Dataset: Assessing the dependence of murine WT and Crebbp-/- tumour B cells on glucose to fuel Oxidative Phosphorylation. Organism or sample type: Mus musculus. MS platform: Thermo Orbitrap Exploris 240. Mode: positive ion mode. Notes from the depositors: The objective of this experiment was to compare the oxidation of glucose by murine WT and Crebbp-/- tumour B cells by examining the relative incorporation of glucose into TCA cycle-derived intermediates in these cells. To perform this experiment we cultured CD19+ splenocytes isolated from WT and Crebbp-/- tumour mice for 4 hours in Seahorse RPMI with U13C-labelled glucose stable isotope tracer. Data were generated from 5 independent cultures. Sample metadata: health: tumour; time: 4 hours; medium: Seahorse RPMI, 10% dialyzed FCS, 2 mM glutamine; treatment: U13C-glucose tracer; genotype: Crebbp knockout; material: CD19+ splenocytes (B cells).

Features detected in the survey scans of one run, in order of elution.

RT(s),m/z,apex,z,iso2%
345,72.081,3.4e5,-,-
345,166.072,3.3e5,-,-
345,425.179,2.3e5,-,-
345,578.274,1.9e5,1,-
345,259.081,1.6e5,-,-
345,447.161,1.1e5,-,-
345,394.190,1.1e5,-,-
345,381.188,8.0e4,-,-
345,261.088,7.0e4,-,-
345,513.326,6.6e4,-,-
345,366.284,5.6e4,-,-
345,201.112,5.4e4,-,-
345,237.099,5.3e4,-,-
346,194.118,1.0e6,-,-
346,204.123,5.4e5,-,-
346,364.268,3.0e5,1,-
346,380.174,1.3e5,-,-
346,385.197,1.2e5,-,-
346,500.297,9.8e4,-,-
346,290.073,8.0e4,-,-
346,439.211,7.9e4,-,-
346,170.100,5.7e4,-,-
346,172.097,5.6e4,-,-
346,326.160,5.4e4,-,-
346,367.245,5.1e4,-,-
347,339.621,2.9e5,-,-
347,236.073,1.9e5,-,-
347,196.080,1.1e5,-,-
347,336.148,1.0e5,-,-
347,438.305,9.6e4,-,-
347,396.169,8.8e4,-,-
347,173.092,7.2e4,-,-
347,281.150,6.5e4,-,-
347,375.171,5.9e4,-,-
347,243.159,5.4e4,-,-
347,516.414,5.1e4,-,-
348,508.347,8.9e5,1,6
348,337.224,7.8e5,-,-
348,176.128,3.3e5,-,-
348,280.121,2.9e5,-,-
348,79.125,2.5e5,-,-
348,130.086,1.7e5,-,-
348,422.184,1.2e5,-,-
348,204.114,1.1e5,-,-
348,438.179,9.4e4,-,-
348,615.262,7.4e4,-,-
348,244.133,6.7e4,-,-
348,551.211,6.5e4,-,-
348,758.222,6.4e4,-,-
349,212.090,6.9e5,-,-
349,122.097,4.9e5,-,-
349,126.141,1.7e5,-,-
349,290.123,1.5e5,-,-
349,421.201,9.0e4,-,-
349,212.112,9.0e4,-,-
349,365.252,8.8e4,-,-
349,126.156,8.7e4,-,-
349,167.163,7.6e4,-,-
349,375.162,7.5e4,-,-
349,405.191,6.4e4,-,-
349,147.047,6.3e4,-,-
349,126.144,5.6e4,-,-
349,330.239,5.6e4,-,-
350,250.051,4.6e5,-,-
350,126.140,3.3e5,-,-
350,212.083,1.9e5,-,-
350,212.106,1.7e5,-,-
350,164.074,1.5e5,-,-
350,329.005,9.8e4,-,-
350,211.169,9.7e4,-,-
350,126.142,9.5e4,-,-
350,506.205,9.1e4,-,-
350,242.158,6.1e4,-,-
350,126.117,5.9e4,-,-
350,758.570,5.3e4,-,-
350,529.336,5.1e4,-,-
351,212.110,8.9e4,-,-
351,410.185,6.4e4,-,-
351,149.023,6.0e4,-,-
352,98.071,2.0e5,-,-
352,445.667,1.0e5,-,-
352,338.228,8.5e4,-,-
352,239.201,5.8e4,-,-
352,212.076,5.5e4,-,-
352,190.107,3.9e5,1,-
352,215.158,5.6e4,-,-
352,330.264,5.5e4,-,-
352,90.055,5.4e4,-,-
352,250.144,5.3e4,-,-
353,103.087,1.2e5,-,-
353,229.118,5.3e4,-,-
353,243.134,5.1e4,-,-
354,194.118,7.9e5,-,-
354,186.124,7.2e5,-,-
354,245.150,9.9e4,-,-
354,405.173,9.0e4,-,-
354,97.991,7.7e4,-,-
354,136.087,6.6e4,-,-
354,166.086,5.2e4,-,-
354,197.117,5.2e4,-,-
355,70.065,7.8e5,-,-
357,212.033,6.0e4,-,-
358,116.051,8.2e4,-,-
358,225.124,5.7e4,-,-
359,291.069,5.6e4,-,-
359,236.128,5.3e4,-,-
360,198.128,7.6e4,-,-
360,154.086,5.1e4,-,-
361,119.081,4.8e5,-,-
361,195.123,8.1e4,-,-
361,506.348,5.8e4,-,-
361,442.157,5.6e4,-,-
361,330.169,5.3e4,-,-
361,146.980,5.3e4,-,-
362,499.285,1.5e5,-,-
362,416.028,1.4e5,-,-
362,286.176,1.3e5,-,-
362,336.612,7.6e4,-,-
362,328.156,6.5e4,-,-
362,509.110,5.4e4,-,-
363,117.068,5.3e5,-,-
363,354.202,1.3e5,-,-
363,430.597,9.3e4,2,-
363,461.139,8.0e4,-,-
363,203.085,7.7e4,-,-
363,226.993,6.7e4,-,-
363,240.171,5.7e4,-,-
364,309.148,2.1e5,-,-
364,371.123,1.2e5,-,-
364,355.187,9.4e4,-,-
364,330.158,9.4e4,-,-
364,138.053,5.5e4,-,-
364,133.079,5.4e4,-,-
364,158.081,5.4e4,-,-
364,524.216,5.4e4,-,-
364,343.259,5.2e4,-,-
365,231.134,4.5e5,1,-
365,160.035,1.2e5,-,-
365,157.097,1.2e5,-,-
365,240.588,9.8e4,-,-
365,130.159,7.3e4,-,-
365,405.136,7.1e4,-,-
365,104.107,6.1e4,-,-
365,283.132,5.2e4,-,-
365,498.281,4.8e5,-,-
365,160.097,2.9e5,-,-
365,72.072,7.2e4,-,-
365,560.229,5.2e4,-,-
365,445.176,5.1e4,-,-
366,119.081,6.1e5,1,-
366,110.060,6.5e4,-,-
366,185.117,5.7e4,-,-
366,327.146,5.5e4,-,-
367,282.120,3.3e5,1,-
367,116.075,2.8e5,-,-
367,343.186,6.5e4,-,-
367,288.600,6.0e4,-,-
367,407.099,5.4e4,-,-
368,194.118,9.1e5,-,-
368,194.048,1.4e5,-,-
368,139.018,5.6e4,-,-
368,386.181,5.3e4,-,-
369,101.079,4.1e5,-,-
369,213.123,3.1e5,-,-
369,88.076,2.0e5,-,-
369,116.076,1.6e5,-,-
369,627.116,1.5e5,1,-
369,368.600,7.9e4,-,-
369,428.239,7.8e4,-,-
369,212.139,7.7e4,-,-
371,657.256,7.5e4,-,-
372,503.124,1.6e5,-,-
372,486.281,5.2e4,-,-
373,103.087,4.2e5,-,-
373,85.076,3.6e5,-,-
373,146.081,3.3e5,-,-
373,163.116,1.7e5,-,-
373,505.121,8.1e4,-,-
374,656.253,2.4e5,-,-
374,204.123,2.3e5,-,-
374,425.179,1.9e5,-,-
374,474.144,7.4e4,-,-
374,405.173,6.7e4,-,-
374,329.280,5.8e4,-,-
374,634.271,5.2e4,-,-
375,315.159,4.4e5,1,-
375,292.036,2.6e5,-,-
375,323.175,1.6e5,-,-
375,139.050,5.6e4,-,-
376,871.152,6.3e4,-,-
376,316.069,6.0e4,-,-
377,434.039,1.1e5,-,-
377,294.033,9.1e4,-,-
377,349.994,5.6e4,-,-
378,212.090,5.3e5,-,-
378,229.122,1.3e5,-,-
378,337.125,6.4e4,-,-
379,215.094,2.6e5,-,-
379,193.095,1.5e5,-,-
379,335.128,7.3e4,-,-
379,158.081,5.3e4,-,-
380,165.055,4.0e5,-,-
380,179.041,3.4e5,-,-
381,163.116,3.8e5,-,-
382,118.086,7.6e5,-,-
382,212.103,3.6e5,-,-
382,136.076,1.7e5,-,-
382,393.169,7.6e4,-,-
382,174.112,5.0e4,-,-
384,165.055,5.3e5,1,-
384,177.043,5.2e5,-,-
384,333.169,2.2e5,-,-
384,147.044,6.0e4,-,-
385,179.041,6.2e5,-,-
385,123.044,6.2e4,-,-
387,95.061,4.6e5,-,-
387,79.230,2.2e5,-,-
387,212.078,6.0e4,-,-
388,79.008,2.0e5,-,-
388,79.452,1.8e5,-,-
389,162.107,1.7e5,-,-
390,786.165,9.9e4,-,-
391,79.230,3.3e5,-,-
391,103.039,1.8e5,-,-
392,118.086,7.2e5,-,-
392,150.128,3.6e5,-,-
392,204.123,1.2e5,-,-
393,162.116,1.4e5,-,-
393,185.128,9.9e4,-,-
393,102.091,8.3e4,-,-
394,160.129,9.0e4,-,-
394,203.085,7.1e4,-,-
395,79.452,3.9e5,-,-
395,198.089,2.8e5,-,-
396,79.008,4.3e5,-,-
396,101.060,2.0e5,-,-
397,715.102,8.7e4,-,-
397,711.110,7.2e4,-,-
397,363.553,6.0e4,-,-
398,78.786,2.4e5,-,-
398,711.038,7.1e4,-,-
398,715.032,6.5e4,-,-
399,181.038,5.9e5,-,-
399,79.674,2.8e5,-,-
399,656.070,2.1e5,-,-
399,472.555,1.4e5,-,-
399,443.058,1.2e5,-,-
399,549.065,9.6e4,-,-
400,495.063,1.2e5,-,-
400,473.554,1.2e5,1,-
400,715.102,8.6e4,-,-
400,713.026,8.4e4,-,-
400,878.068,7.7e4,-,-
400,182.190,7.2e4,-,-
400,611.055,6.9e4,-,-
400,199.108,6.2e4,-,-
400,553.558,5.2e4,-,-
401,175.123,7.2e5,-,-
401,607.060,3.7e5,1,59
401,605.063,3.7e5,-,-
401,339.048,3.2e5,-,-
401,78.786,3.0e5,-,-
401,420.551,2.3e5,-,-
401,872.077,2.0e5,-,-
401,389.057,1.8e5,-,-
401,365.550,1.5e5,-,-
401,166.053,1.5e5,-,-
401,416.557,1.0e5,-,-
401,471.557,1.0e5,-,-
401,715.023,8.1e4,-,-
401,654.073,7.1e4,-,-
401,78.564,6.6e4,-,-
401,218.033,6.5e4,-,-
401,505.048,5.4e4,-,-
401,346.038,5.2e4,-,-
401,525.558,5.2e4,-,-
401,601.070,5.1e4,-,-
402,283.050,1.0e6,-,-
402,721.056,8.9e5,1,26
402,79.230,6.6e5,-,-
402,79.008,5.6e5,-,-
402,79.452,5.5e5,-,-
402,658.067,3.8e5,1,104
402,289.041,3.8e5,-,-
402,391.054,3.5e5,-,-
402,555.056,3.3e5,-,-
402,418.554,3.1e5,-,-
402,417.555,2.4e5,-,-
402,450.048,2.2e5,-,-
402,604.065,1.9e5,-,-
402,871.078,1.7e5,-,-
402,311.549,1.4e5,-,-
402,312.547,1.4e5,-,-
402,366.549,1.3e5,-,-
402,313.546,1.1e5,-,-
402,367.547,8.8e4,-,-
402,310.550,8.2e4,-,-
402,394.048,7.6e4,-,-
402,552.559,6.5e4,-,-
402,714.565,5.7e4,-,-
403,342.044,1.0e6,-,-
403,446.054,1.0e6,1,55
403,444.057,7.7e5,-,-
403,552.060,7.3e5,-,-
403,553.059,7.1e5,-,-
403,499.057,4.2e5,-,-
403,445.055,4.2e5,-,-
403,419.552,3.5e5,-,-
403,393.051,3.4e5,-,-
403,501.054,3.3e5,-,-
403,662.061,2.8e5,-,-
403,344.042,2.7e5,-,-
403,550.063,2.6e5,-,-
403,442.060,2.3e5,-,-
403,873.076,2.1e5,-,-
403,603.066,2.0e5,-,-
403,664.058,1.8e5,-,-
403,503.051,1.5e5,-,-
403,341.045,1.5e5,-,-
403,232.044,1.4e5,-,-
403,421.549,1.4e5,1,-
403,79.896,1.2e5,-,-
403,230.047,1.2e5,-,-
403,470.558,9.0e4,-,-
403,183.035,8.9e4,-,-
403,870.080,8.3e4,-,-
403,712.567,7.9e4,-,-
403,234.041,7.7e4,-,-
403,666.055,7.4e4,-,-
403,397.045,6.8e4,-,-
403,291.038,6.7e4,-,-
403,314.544,6.2e4,-,-
403,554.556,6.0e4,-,-
403,551.560,5.9e4,-,-
403,180.038,5.1e4,-,-
403,873.575,5.1e4,-,-
404,554.057,5.4e5,-,-
404,551.062,3.7e5,-,-
404,497.060,3.4e5,-,-
404,556.054,3.0e5,1,14
404,874.074,2.9e5,1,55
404,606.062,2.8e5,-,-
404,395.048,2.0e5,-,-
404,337.051,1.7e5,-,-
404,364.552,1.3e5,-,-
404,392.052,7.7e4,-,-
405,713.566,6.8e4,-,-
405,192.138,3.1e5,-,-
406,156.984,9.5e4,-,-
407,247.058,1.7e5,-,-
408,118.086,8.9e5,-,-
408,212.088,5.6e5,-,-
408,716.026,1.4e5,-,-
408,310.107,1.2e5,-,-
408,189.106,1.1e5,-,-
408,212.051,8.3e4,-,-
408,293.080,6.4e4,-,-
408,183.996,5.7e4,-,-
408,290.002,5.4e4,-,-
409,718.023,1.7e5,-,-
409,720.020,1.4e5,-,-
409,294.033,1.2e5,-,-
409,345.003,9.1e4,-,-
409,229.122,8.9e4,-,-
409,343.006,8.7e4,-,-
409,722.017,8.4e4,-,-
409,335.128,8.3e4,-,-
409,714.029,8.1e4,-,-
409,315.062,8.0e4,-,-
409,871.152,5.5e4,-,-
410,211.089,5.9e5,-,-
410,102.128,5.1e5,1,-
410,212.080,1.0e5,-,-
410,422.176,9.3e4,-,-
411,247.129,1.7e5,-,-
411,526.150,8.4e4,-,-
411,365.592,8.3e4,-,-
411,288.144,8.2e4,-,-
411,344.091,5.7e4,-,-
411,136.087,5.4e4,-,-
412,292.036,3.5e5,-,-
412,323.175,1.2e5,-,-
412,474.144,1.1e5,-,-
412,240.142,1.0e5,-,-
412,179.064,5.3e4,-,-
413,401.248,2.1e5,-,-
413,228.123,1.4e5,-,-
413,246.134,9.1e4,-,-
413,80.948,5.7e4,-,-
413,255.232,5.4e4,-,-
414,388.197,8.4e4,-,-
414,299.160,8.1e4,-,-
414,103.087,6.1e4,-,-
414,351.991,5.8e4,-,-
415,424.187,4.3e5,-,-
415,150.128,3.5e5,-,-
415,313.176,2.8e5,1,-
415,333.169,1.0e5,-,-
415,627.116,8.3e4,-,-
415,401.195,7.6e4,-,-
